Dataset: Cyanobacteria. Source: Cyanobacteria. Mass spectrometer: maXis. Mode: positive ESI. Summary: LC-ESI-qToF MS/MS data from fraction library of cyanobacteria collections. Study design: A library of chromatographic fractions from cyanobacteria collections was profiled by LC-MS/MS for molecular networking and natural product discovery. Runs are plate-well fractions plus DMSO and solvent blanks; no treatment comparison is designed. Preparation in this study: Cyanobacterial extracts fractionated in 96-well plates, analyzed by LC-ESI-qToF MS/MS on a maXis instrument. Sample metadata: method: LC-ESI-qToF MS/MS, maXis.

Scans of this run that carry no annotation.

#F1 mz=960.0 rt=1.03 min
(270.1, 6)
(382.4, 8)
(504.1, 5)
(620.7, 6)
(713.1, 7)
(750.6, 6)
(796.7, 8)
(804.1, 6)
(806.1, 7)
(810.6, 7)
(922.0, 6)
(960.0, 100)

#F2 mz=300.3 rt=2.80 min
(97.1, 4)
(102.1, 4)
(132.6, 4)
(167.0, 4)
(171.1, 4)
(182.5, 4)
(201.1, 4)
(204.3, 3)
(204.6, 4)
(207.7, 4)
(211.1, 4)
(219.1, 4)
(220.1, 6)
(223.1, 4)
(223.1, 4)
(225.1, 4)
(230.5, 4)
(233.5, 5)
(239.2, 6)
(240.1, 4)
(243.6, 4)
(251.6, 4)
(258.4, 4)
(259.6, 4)
(264.2, 6)
(298.1, 6)
(300.1, 4)
(300.3, 100)

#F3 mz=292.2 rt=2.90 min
(89.5, 2)
(99.1, 2)
(106.0, 2)
(107.1, 3)
(115.1, 2)
(122.3, 2)
(143.7, 2)
(146.6, 2)
(148.1, 4)
(149.1, 2)
(163.1, 3)
(164.1, 2)
(189.1, 2)
(207.1, 2)
(224.6, 2)
(234.1, 2)
(239.1, 2)
(246.2, 5)
(248.1, 4)
(261.7, 2)
(262.1, 2)
(274.2, 12)
(275.2, 4)
(290.1, 6)
(290.2, 4)
(290.2, 5)
(292.2, 3)
(292.2, 100)

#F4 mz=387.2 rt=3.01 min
(137.0, 8)
(145.1, 6)
(148.1, 6)
(179.0, 6)
(193.1, 6)
(213.0, 6)
(216.6, 6)
(219.1, 5)
(224.2, 6)
(234.0, 7)
(234.5, 6)
(255.3, 7)
(262.2, 7)
(265.4, 7)
(271.6, 6)
(272.1, 9)
(272.1, 7)
(283.2, 11)
(313.2, 5)
(319.6, 7)
(328.9, 7)
(329.2, 6)
(343.2, 6)
(350.6, 8)
(356.6, 7)
(359.2, 7)
(368.2, 6)
(387.2, 100)

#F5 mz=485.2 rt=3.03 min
(46.8, 83)
(90.2, 68)
(125.1, 87)
(132.0, 78)
(155.1, 71)
(179.1, 70)
(181.1, 71)
(237.6, 87)
(245.1, 73)
(259.1, 70)
(313.0, 70)
(325.1, 68)
(343.1, 68)
(344.2, 71)
(348.2, 84)
(353.2, 78)
(356.1, 86)
(359.0, 78)
(390.2, 71)
(392.6, 68)
(402.1, 95)
(447.1, 76)
(466.3, 92)
(467.2, 70)
(468.2, 79)
(470.3, 92)
(483.3, 81)
(485.2, 100)

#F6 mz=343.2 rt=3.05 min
(50.8, 6)
(95.1, 6)
(110.7, 7)
(123.1, 7)
(131.1, 6)
(151.1, 6)
(154.2, 6)
(162.1, 6)
(173.1, 6)
(175.1, 6)
(176.1, 6)
(177.6, 6)
(195.1, 8)
(196.1, 6)
(197.1, 7)
(214.1, 8)
(235.2, 6)
(241.1, 9)
(242.1, 6)
(251.1, 12)
(253.1, 7)
(256.1, 7)
(257.6, 6)
(283.1, 6)
(286.0, 6)
(324.1, 6)
(341.4, 6)
(343.2, 100)

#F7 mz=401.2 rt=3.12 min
(47.2, 6)
(107.1, 5)
(127.0, 6)
(159.0, 5)
(183.1, 7)
(197.2, 5)
(211.2, 5)
(239.4, 5)
(251.1, 5)
(252.9, 7)
(259.1, 5)
(268.1, 6)
(281.9, 6)
(286.7, 5)
(322.1, 6)
(323.0, 6)
(323.1, 5)
(324.1, 6)
(334.2, 6)
(345.3, 6)
(359.5, 5)
(363.1, 6)
(371.3, 6)
(394.1, 6)
(399.2, 6)
(399.5, 5)
(401.2, 7)
(401.2, 100)

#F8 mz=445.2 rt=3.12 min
(81.4, 9)
(147.0, 10)
(173.1, 9)
(179.1, 10)
(183.1, 9)
(190.1, 10)
(197.1, 10)
(197.9, 11)
(201.1, 9)
(210.5, 9)
(221.1, 9)
(252.0, 11)
(266.0, 11)
(269.0, 9)
(291.0, 8)
(319.0, 9)
(329.2, 9)
(330.2, 9)
(344.2, 9)
(358.2, 9)
(358.6, 13)
(359.2, 10)
(383.2, 10)
(407.2, 9)
(412.2, 10)
(416.9, 12)
(427.3, 9)
(445.2, 100)

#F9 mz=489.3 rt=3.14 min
(45.1, 6)
(107.1, 6)
(134.9, 8)
(156.5, 8)
(177.6, 8)
(206.1, 8)
(224.1, 6)
(241.1, 19)
(242.1, 8)
(254.1, 7)
(271.1, 8)
(271.6, 7)
(297.2, 11)
(307.1, 7)
(311.1, 7)
(329.2, 18)
(373.2, 10)
(374.2, 10)
(374.4, 8)
(378.1, 9)
(404.6, 9)
(418.9, 7)
(425.2, 7)
(440.2, 7)
(450.7, 7)
(486.2, 7)
(487.2, 10)
(489.3, 100)

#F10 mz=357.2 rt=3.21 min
(86.0, 8)
(91.3, 8)
(135.0, 7)
(162.1, 8)
(172.1, 8)
(188.1, 8)
(212.3, 8)
(221.2, 8)
(224.9, 7)
(225.1, 8)
(229.0, 7)
(231.1, 8)
(241.1, 8)
(248.9, 8)
(259.0, 8)
(261.1, 7)
(261.2, 8)
(269.2, 8)
(277.2, 8)
(280.1, 8)
(299.5, 10)
(321.6, 9)
(329.1, 8)
(355.2, 7)
(355.2, 12)
(355.3, 8)
(357.1, 8)
(357.2, 100)

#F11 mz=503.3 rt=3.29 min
(58.1, 5)
(129.1, 6)
(169.0, 7)
(183.1, 5)
(191.0, 6)
(191.0, 5)
(214.9, 6)
(235.1, 6)
(251.2, 5)
(259.0, 6)
(293.1, 7)
(304.1, 7)
(305.2, 6)
(310.0, 6)
(329.2, 9)
(330.2, 9)
(331.1, 5)
(343.2, 6)
(376.7, 7)
(387.2, 7)
(388.2, 6)
(424.7, 6)
(445.1, 6)
(486.2, 7)
(500.2, 6)
(501.3, 7)
(503.2, 6)
(503.3, 100)

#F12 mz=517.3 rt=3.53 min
(137.0, 9)
(175.7, 7)
(245.1, 7)
(279.1, 6)
(291.0, 6)
(298.1, 6)
(320.5, 7)
(329.3, 6)
(343.2, 6)
(343.5, 8)
(397.9, 6)
(401.2, 9)
(401.9, 8)
(409.9, 7)
(413.1, 7)
(427.9, 7)
(433.9, 7)
(438.0, 7)
(449.8, 7)
(455.9, 7)
(475.3, 6)
(480.3, 7)
(489.5, 8)
(501.8, 6)
(507.5, 7)
(514.3, 6)
(517.2, 6)
(517.3, 100)

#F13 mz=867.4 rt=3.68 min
(108.0, 6)
(201.1, 6)
(246.6, 9)
(270.1, 6)
(417.0, 6)
(429.3, 7)
(437.2, 13)
(452.9, 5)
(453.2, 100)
(454.2, 32)
(455.2, 11)
(457.2, 7)
(485.8, 6)
(523.8, 6)
(548.8, 6)
(555.5, 7)
(561.9, 6)
(613.4, 6)
(659.5, 6)
(681.7, 6)
(696.6, 9)
(701.9, 6)
(724.6, 6)
(733.7, 6)
(765.2, 5)
(773.7, 6)
(775.0, 6)
(864.9, 6)

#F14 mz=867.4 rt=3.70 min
(212.0, 4)
(267.1, 4)
(307.2, 3)
(365.2, 6)
(388.1, 4)
(398.0, 3)
(407.2, 4)
(409.6, 4)
(437.2, 9)
(438.2, 5)
(447.2, 4)
(453.2, 100)
(453.2, 8)
(454.2, 20)
(455.2, 14)
(456.2, 4)
(457.3, 4)
(479.2, 3)
(587.3, 5)
(590.1, 5)
(700.2, 4)
(719.2, 4)
(735.7, 3)
(747.2, 4)
(751.7, 4)
(768.7, 4)
(826.3, 3)
(867.3, 6)

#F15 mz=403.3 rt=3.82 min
(139.6, 7)
(146.1, 7)
(163.0, 8)
(172.9, 7)
(200.9, 6)
(203.1, 7)
(205.2, 8)
(232.1, 6)
(237.6, 6)
(248.1, 7)
(256.9, 8)
(310.8, 7)
(311.0, 7)
(323.0, 8)
(323.1, 9)
(327.0, 7)
(335.1, 8)
(335.3, 7)
(337.9, 6)
(344.7, 8)
(361.9, 8)
(371.9, 8)
(373.0, 7)
(386.0, 7)
(400.3, 7)
(401.3, 12)
(403.2, 7)
(403.3, 100)

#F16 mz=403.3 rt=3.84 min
(66.4, 4)
(158.8, 4)
(188.1, 4)
(194.7, 4)
(211.8, 4)
(227.0, 5)
(239.2, 5)
(243.2, 5)
(250.8, 5)
(253.0, 4)
(258.9, 5)
(265.0, 4)
(284.9, 4)
(289.2, 4)
(294.2, 5)
(296.1, 4)
(307.5, 4)
(319.4, 5)
(326.1, 5)
(331.1, 4)
(338.9, 4)
(341.5, 5)
(355.1, 4)
(361.1, 4)
(390.1, 4)
(396.1, 4)
(400.3, 4)
(403.3, 100)

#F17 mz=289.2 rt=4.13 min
(85.9, 7)
(109.7, 8)
(121.1, 7)
(133.1, 7)
(138.1, 7)
(143.1, 10)
(144.1, 8)
(145.0, 7)
(160.1, 7)
(163.2, 8)
(165.0, 10)
(171.0, 8)
(186.0, 8)
(187.1, 7)
(189.1, 7)
(196.1, 8)
(197.0, 7)
(202.2, 8)
(215.2, 7)
(217.5, 8)
(220.9, 9)
(227.1, 7)
(240.7, 8)
(253.1, 7)
(257.5, 7)
(273.2, 8)
(288.9, 10)
(289.2, 100)

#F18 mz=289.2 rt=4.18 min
(57.2, 3)
(88.9, 4)
(121.1, 3)
(131.0, 3)
(132.0, 3)
(152.5, 3)
(153.8, 3)
(158.1, 3)
(163.1, 2)
(167.7, 3)
(168.9, 3)
(178.9, 3)
(183.1, 3)
(209.1, 2)
(212.5, 3)
(219.9, 3)
(220.1, 3)
(220.9, 3)
(229.1, 3)
(242.9, 3)
(264.4, 3)
(267.1, 4)
(273.2, 3)
(273.2, 3)
(273.9, 3)
(278.2, 3)
(289.2, 100)
(289.3, 3)

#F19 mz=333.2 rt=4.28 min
(58.9, 5)
(121.1, 8)
(135.0, 6)
(139.0, 6)
(143.9, 6)
(152.2, 6)
(157.1, 7)
(173.1, 6)
(174.0, 5)
(188.1, 6)
(204.1, 5)
(206.1, 6)
(215.9, 6)
(233.2, 6)
(242.0, 8)
(258.0, 6)
(267.9, 6)
(281.9, 6)
(282.0, 6)
(286.2, 5)
(295.2, 6)
(302.5, 6)
(302.7, 6)
(312.2, 8)
(313.2, 7)
(331.2, 36)
(331.3, 8)
(333.2, 100)

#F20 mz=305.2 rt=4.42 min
(62.0, 5)
(70.8, 6)
(98.9, 5)
(121.1, 5)
(135.2, 5)
(145.8, 5)
(163.0, 5)
(188.6, 5)
(192.9, 5)
(197.8, 5)
(203.2, 6)
(224.9, 5)
(227.1, 5)
(246.1, 5)
(249.2, 5)
(255.1, 5)
(265.1, 5)
(277.0, 7)
(277.2, 5)
(287.2, 31)
(288.2, 6)
(288.7, 6)
(295.4, 6)
(302.7, 5)
(303.1, 10)
(303.2, 12)
(305.2, 14)
(305.2, 100)

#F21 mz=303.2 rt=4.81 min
(106.0, 7)
(128.8, 5)
(154.3, 7)
(172.1, 7)
(194.0, 6)
(200.1, 7)
(210.0, 8)
(214.3, 7)
(217.1, 6)
(217.1, 6)
(218.8, 6)
(231.9, 7)
(234.6, 7)
(241.0, 5)
(255.1, 6)
(260.0, 7)
(265.1, 5)
(268.2, 6)
(272.7, 5)
(273.8, 7)
(283.3, 6)
(286.4, 8)
(289.8, 7)
(301.2, 7)
(303.2, 100)

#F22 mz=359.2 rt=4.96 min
(53.6, 6)
(125.1, 7)
(155.1, 6)
(173.1, 8)
(188.7, 6)
(205.0, 5)
(207.1, 7)
(235.2, 6)
(253.6, 6)
(255.6, 5)
(269.9, 6)
(280.9, 6)
(282.9, 6)
(288.9, 9)
(294.7, 6)
(308.0, 6)
(314.9, 7)
(315.6, 5)
(320.9, 7)
(323.5, 6)
(326.9, 5)
(337.9, 5)
(339.9, 6)
(355.2, 6)
(356.2, 5)
(357.1, 9)
(359.2, 8)
(359.2, 100)

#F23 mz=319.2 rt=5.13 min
(118.6, 5)
(124.0, 5)
(144.2, 5)
(145.6, 6)
(153.1, 5)
(178.6, 6)
(207.1, 5)
(234.1, 5)
(235.1, 5)
(236.0, 5)
(244.5, 8)
(252.0, 6)
(263.6, 5)
(269.9, 6)
(271.6, 7)
(279.5, 5)
(281.2, 5)
(283.1, 7)
(285.4, 8)
(290.6, 6)
(299.2, 6)
(301.2, 33)
(302.2, 11)
(302.3, 7)
(308.4, 6)
(317.2, 6)
(317.2, 21)
(319.2, 100)

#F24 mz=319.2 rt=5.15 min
(69.2, 1)
(99.3, 2)
(105.1, 2)
(110.7, 2)
(137.3, 1)
(152.8, 2)
(163.0, 2)
(171.4, 2)
(178.1, 2)
(193.2, 2)
(194.6, 2)
(208.9, 2)
(243.0, 2)
(244.3, 1)
(278.9, 2)
(286.9, 2)
(288.6, 2)
(290.5, 1)
(294.1, 1)
(297.9, 2)
(301.2, 25)
(302.2, 7)
(303.2, 2)
(303.9, 1)
(317.2, 6)
(319.0, 2)
(319.2, 2)
(319.2, 100)

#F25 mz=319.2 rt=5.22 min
(301.2, 24)
(302.2, 6)
(317.2, 1)
(319.2, 1)
(319.2, 100)

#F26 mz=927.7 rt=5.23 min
(131.0, 6)
(181.5, 5)
(317.2, 59)
(318.2, 15)
(333.2, 5)
(335.2, 83)
(336.2, 14)
(341.2, 10)
(353.2, 50)
(354.2, 16)
(371.2, 14)
(563.7, 5)
(595.4, 8)
(595.5, 5)
(596.4, 9)
(597.4, 5)
(613.4, 8)
(614.4, 10)
(615.4, 5)
(615.6, 5)
(631.4, 100)
(632.4, 43)
(633.4, 16)
(634.4, 6)
(637.4, 5)
(700.7, 5)
(752.7, 5)
(923.0, 13)

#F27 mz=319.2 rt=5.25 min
(301.2, 41)
(302.2, 7)
(319.2, 100)

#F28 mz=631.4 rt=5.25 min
(128.0, 5)
(195.6, 5)
(202.0, 7)
(276.2, 5)
(299.1, 5)
(317.2, 66)
(318.2, 22)
(319.2, 5)
(321.2, 9)
(327.0, 5)
(333.1, 7)
(333.2, 5)
(334.2, 5)
(335.2, 100)
(336.2, 16)
(336.2, 5)
(337.2, 4)
(339.2, 5)
(353.1, 7)
(353.2, 68)
(354.2, 6)
(566.0, 5)
(595.4, 31)
(596.4, 9)
(613.4, 27)
(614.4, 13)
(615.4, 6)
(631.4, 14)

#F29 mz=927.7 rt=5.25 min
(82.8, 3)
(84.0, 3)
(206.8, 3)
(227.0, 3)
(317.2, 56)
(318.2, 23)
(318.2, 3)
(321.7, 4)
(335.2, 77)
(336.2, 17)
(337.2, 8)
(339.2, 4)
(341.2, 8)
(353.2, 36)
(354.2, 12)
(355.2, 4)
(371.2, 7)
(595.4, 6)
(613.4, 10)
(628.4, 3)
(629.3, 3)
(631.1, 4)
(631.4, 100)
(632.4, 29)
(633.4, 8)
(637.4, 7)
(680.3, 3)
(704.5, 4)

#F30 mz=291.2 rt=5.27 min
(98.9, 9)
(137.4, 8)
(151.1, 7)
(160.1, 9)
(181.1, 7)
(197.1, 6)
(201.1, 6)
(212.0, 6)
(212.1, 6)
(214.9, 7)
(219.1, 9)
(220.9, 6)
(230.1, 9)
(241.2, 7)
(246.1, 8)
(253.1, 8)
(253.8, 7)
(255.1, 7)
(268.2, 6)
(270.0, 9)
(270.9, 6)
(273.2, 8)
(273.2, 10)
(274.2, 7)
(275.2, 11)
(285.1, 6)
(289.1, 10)
(291.2, 100)

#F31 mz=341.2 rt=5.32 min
(126.9, 6)
(133.1, 6)
(133.1, 6)
(140.2, 5)
(151.0, 6)
(163.1, 6)
(173.1, 7)
(174.9, 8)
(187.2, 7)
(204.9, 6)
(215.1, 5)
(242.3, 10)
(259.3, 6)
(263.0, 6)
(270.9, 6)
(272.9, 7)
(285.1, 7)
(309.6, 5)
(314.0, 6)
(320.2, 6)
(321.2, 5)
(322.9, 6)
(323.2, 9)
(338.4, 6)
(339.1, 7)
(339.2, 9)
(339.3, 5)
(341.2, 100)

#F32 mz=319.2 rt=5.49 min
(76.7, 4)
(96.9, 4)
(111.0, 3)
(130.9, 4)
(133.1, 4)
(158.9, 3)
(169.7, 3)
(169.8, 5)
(185.9, 4)
(200.9, 4)
(214.0, 3)
(217.1, 6)
(247.2, 4)
(250.5, 4)
(257.9, 4)
(266.6, 4)
(289.9, 4)
(298.4, 3)
(299.2, 3)
(299.2, 3)
(301.2, 25)
(302.2, 3)
(303.1, 4)
(312.4, 4)
(316.2, 5)
(316.3, 4)
(317.2, 100)
(319.2, 57)

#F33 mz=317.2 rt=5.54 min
(59.0, 1)
(149.1, 1)
(149.2, 1)
(158.1, 1)
(177.0, 1)
(208.2, 1)
(210.9, 1)
(212.9, 1)
(219.0, 1)
(230.1, 1)
(235.1, 1)
(242.3, 1)
(243.0, 1)
(246.2, 1)
(270.7, 1)
(272.9, 1)
(273.9, 1)
(279.2, 1)
(280.9, 1)
(294.1, 1)
(296.0, 1)
(300.9, 1)
(301.2, 2)
(315.2, 1)
(315.2, 4)
(316.9, 1)
(317.1, 1)
(317.2, 100)

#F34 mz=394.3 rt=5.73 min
(140.1, 3)
(198.1, 3)
(257.6, 3)
(261.1, 3)
(264.2, 3)
(267.4, 3)
(275.0, 3)
(282.1, 3)
(316.9, 3)
(317.2, 31)
(317.6, 3)
(318.2, 6)
(319.2, 5)
(320.9, 4)
(322.2, 3)
(327.2, 5)
(333.2, 3)
(335.9, 3)
(340.2, 3)
(351.2, 3)
(354.4, 3)
(359.5, 3)
(373.1, 3)
(392.3, 6)
(392.8, 3)
(393.9, 4)
(394.3, 100)
(394.4, 4)

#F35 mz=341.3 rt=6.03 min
(105.1, 3)
(111.2, 3)
(128.2, 2)
(134.1, 3)
(198.1, 2)
(202.1, 2)
(229.1, 2)
(236.6, 2)
(265.2, 2)
(275.1, 3)
(281.1, 3)
(282.9, 3)
(283.1, 3)
(291.4, 3)
(295.2, 2)
(298.9, 2)
(301.1, 13)
(302.1, 2)
(311.3, 2)
(313.0, 3)
(323.2, 2)
(327.1, 2)
(336.2, 2)
(339.2, 5)
(339.3, 3)
(341.0, 2)
(341.1, 2)
(341.3, 100)

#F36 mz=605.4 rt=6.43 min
(233.9, 11)
(237.0, 7)
(287.2, 7)
(336.1, 10)
(356.8, 7)
(371.2, 7)
(398.0, 7)
(398.8, 8)
(445.2, 8)
(452.8, 6)
(486.9, 9)
(506.8, 7)
(508.8, 7)
(522.0, 7)
(560.4, 7)
(567.4, 7)
(590.8, 7)
(592.8, 12)
(605.3, 9)
(605.4, 100)

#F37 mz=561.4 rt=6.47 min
(108.9, 7)
(128.3, 6)
(201.7, 6)
(220.9, 7)
(282.9, 7)
(284.2, 7)
(288.9, 7)
(294.1, 6)
(295.4, 7)
(303.2, 7)
(319.2, 6)
(424.9, 11)
(425.9, 7)
(429.9, 11)
(438.9, 8)
(453.8, 7)
(464.7, 6)
(465.9, 6)
(473.8, 6)
(524.0, 7)
(528.0, 7)
(529.3, 7)
(532.4, 9)
(545.5, 7)
(559.3, 7)
(559.3, 8)
(561.3, 6)
(561.4, 100)

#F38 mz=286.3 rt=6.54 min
(92.3, 4)
(149.0, 4)
(167.2, 5)
(171.1, 4)
(185.0, 4)
(189.2, 3)
(214.9, 5)
(215.2, 5)
(220.9, 4)
(227.3, 5)
(229.4, 5)
(245.0, 5)
(245.1, 4)
(249.2, 4)
(250.6, 4)
(251.5, 4)
(254.4, 5)
(255.1, 4)
(255.6, 5)
(260.9, 4)
(261.9, 5)
(262.1, 4)
(263.9, 5)
(266.0, 4)
(268.3, 5)
(273.1, 5)
(284.3, 12)
(286.3, 100)

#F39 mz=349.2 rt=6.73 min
(61.6, 3)
(106.3, 4)
(118.4, 4)
(134.1, 4)
(145.1, 3)
(149.6, 4)
(151.1, 12)
(152.1, 4)
(171.4, 4)
(177.2, 4)
(207.1, 4)
(212.5, 3)
(214.9, 4)
(226.2, 3)
(245.4, 4)
(259.2, 3)
(289.9, 4)
(290.1, 3)
(293.6, 4)
(301.2, 3)
(309.9, 4)
(325.2, 3)
(325.4, 4)
(326.4, 3)
(333.3, 7)
(334.3, 7)
(347.3, 3)
(349.2, 100)

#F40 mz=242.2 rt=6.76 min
(59.6, 7)
(108.0, 11)
(109.1, 9)
(113.1, 8)
(121.0, 9)
(127.1, 7)
(127.2, 7)
(129.0, 7)
(139.1, 7)
(161.0, 9)
(162.9, 7)
(165.0, 10)
(171.9, 11)
(173.3, 7)
(175.6, 8)
(180.6, 8)
(186.1, 10)
(189.1, 8)
(191.6, 8)
(199.0, 10)
(200.6, 11)
(203.6, 10)
(207.1, 7)
(212.6, 8)
(219.0, 8)
(219.9, 9)
(240.2, 25)
(242.2, 100)

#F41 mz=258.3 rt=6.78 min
(74.6, 9)
(84.3, 6)
(106.1, 7)
(126.7, 7)
(139.1, 6)
(149.1, 6)
(149.1, 6)
(166.1, 5)
(179.0, 6)
(182.1, 5)
(189.0, 6)
(190.1, 7)
(198.9, 6)
(200.9, 7)
(206.0, 6)
(206.1, 7)
(210.2, 6)
(212.6, 8)
(214.9, 5)
(215.1, 10)
(216.9, 6)
(219.1, 6)
(228.9, 5)
(243.9, 7)
(255.2, 5)
(256.2, 7)
(256.3, 11)
(258.3, 100)

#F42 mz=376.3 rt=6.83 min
(86.0, 9)
(133.1, 7)
(151.1, 7)
(182.1, 6)
(195.1, 17)
(217.1, 9)
(231.9, 8)
(242.0, 7)
(251.2, 7)
(274.9, 10)
(276.2, 10)
(277.0, 7)
(297.2, 7)
(303.3, 6)
(310.5, 7)
(315.2, 10)
(320.9, 7)
(332.2, 9)
(332.9, 8)
(335.7, 8)
(340.3, 7)
(343.9, 7)
(344.7, 10)
(359.4, 8)
(374.3, 9)
(374.3, 20)
(376.2, 13)
(376.3, 100)

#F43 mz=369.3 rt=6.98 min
(112.9, 6)
(116.4, 8)
(122.1, 7)
(163.0, 6)
(170.1, 5)
(238.1, 5)
(240.9, 5)
(270.3, 5)
(283.9, 5)
(286.5, 5)
(289.2, 7)
(291.2, 11)
(298.9, 6)
(304.9, 6)
(307.1, 6)
(309.2, 5)
(315.1, 6)
(319.2, 5)
(324.3, 5)
(325.9, 5)
(330.1, 6)
(338.5, 6)
(350.3, 5)
(356.0, 5)
(357.5, 6)
(369.1, 5)
(369.2, 9)
(369.3, 100)

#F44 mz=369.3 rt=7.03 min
(84.1, 6)
(129.0, 8)
(180.2, 8)
(217.1, 6)
(219.0, 7)
(222.9, 7)
(225.1, 6)
(227.1, 9)
(235.1, 5)
(254.3, 6)
(279.9, 6)
(302.2, 6)
(304.9, 7)
(307.9, 6)
(320.2, 8)
(329.1, 8)
(349.1, 7)
(349.3, 7)
(369.1, 6)
(369.3, 100)

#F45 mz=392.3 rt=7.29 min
(150.1, 4)
(165.1, 3)
(178.1, 3)
(179.1, 3)
(192.1, 4)
(193.1, 4)
(195.1, 2)
(206.2, 2)
(220.2, 8)
(221.1, 2)
(221.2, 28)
(222.2, 10)
(236.2, 10)
(237.2, 2)
(238.2, 3)
(250.2, 16)
(251.2, 4)
(264.2, 4)
(269.0, 2)
(276.2, 2)
(290.2, 6)
(291.2, 2)
(299.0, 2)
(310.0, 2)
(374.3, 15)
(375.3, 3)
(390.3, 2)
(392.3, 100)

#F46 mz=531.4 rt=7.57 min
(75.0, 5)
(91.5, 6)
(148.8, 5)
(150.2, 5)
(169.4, 6)
(179.3, 5)
(191.1, 7)
(192.1, 5)
(203.1, 5)
(206.0, 6)
(251.1, 7)
(253.1, 5)
(275.2, 5)
(276.1, 6)
(276.2, 5)
(277.1, 5)
(278.2, 100)
(278.9, 6)
(279.2, 9)
(337.2, 5)
(358.3, 5)
(362.2, 5)
(421.3, 5)
(424.1, 5)
(469.8, 6)
(496.3, 5)
(501.2, 7)
(531.4, 19)

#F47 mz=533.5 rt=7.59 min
(84.7, 6)
(146.8, 5)
(151.9, 7)
(188.1, 8)
(191.1, 10)
(209.1, 5)
(235.1, 5)
(253.1, 12)
(262.9, 5)
(276.2, 8)
(277.1, 7)
(277.2, 5)
(278.2, 6)
(278.2, 100)
(279.2, 5)
(279.2, 24)
(282.9, 5)
(296.3, 5)
(467.3, 6)
(498.3, 7)
(504.8, 6)
(506.8, 6)
(527.6, 5)
(530.4, 5)
(531.3, 5)
(531.4, 10)
(533.3, 6)
(533.8, 10)

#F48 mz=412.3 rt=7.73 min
(376.3, 100)
(377.3, 23)
(378.3, 5)
(392.7, 3)
(412.1, 4)
(412.3, 45)

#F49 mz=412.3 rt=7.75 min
(376.3, 100)
(377.3, 19)
(378.3, 5)
(412.3, 30)

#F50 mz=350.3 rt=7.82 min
(65.1, 42)
(123.1, 42)
(204.1, 34)
(212.2, 38)
(220.9, 37)
(223.0, 37)
(225.0, 32)
(232.0, 38)
(237.1, 42)
(241.2, 39)
(287.2, 50)
(302.9, 35)
(304.4, 39)
(313.3, 100)
(314.9, 37)
(331.2, 52)
(334.3, 31)
(335.3, 35)
(348.3, 32)
(350.2, 29)
(350.3, 47)

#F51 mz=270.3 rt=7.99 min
(111.1, 7)
(122.1, 7)
(135.0, 7)
(141.0, 6)
(159.0, 12)
(159.1, 6)
(165.8, 7)
(178.0, 6)
(189.1, 6)
(189.1, 7)
(191.0, 8)
(194.1, 8)
(196.1, 6)
(228.2, 6)
(230.9, 7)
(235.3, 6)
(235.6, 6)
(236.9, 6)
(238.1, 8)
(239.1, 7)
(246.1, 6)
(251.2, 6)
(257.0, 6)
(258.0, 7)
(267.1, 6)
(268.3, 13)
(270.2, 6)
(270.3, 100)
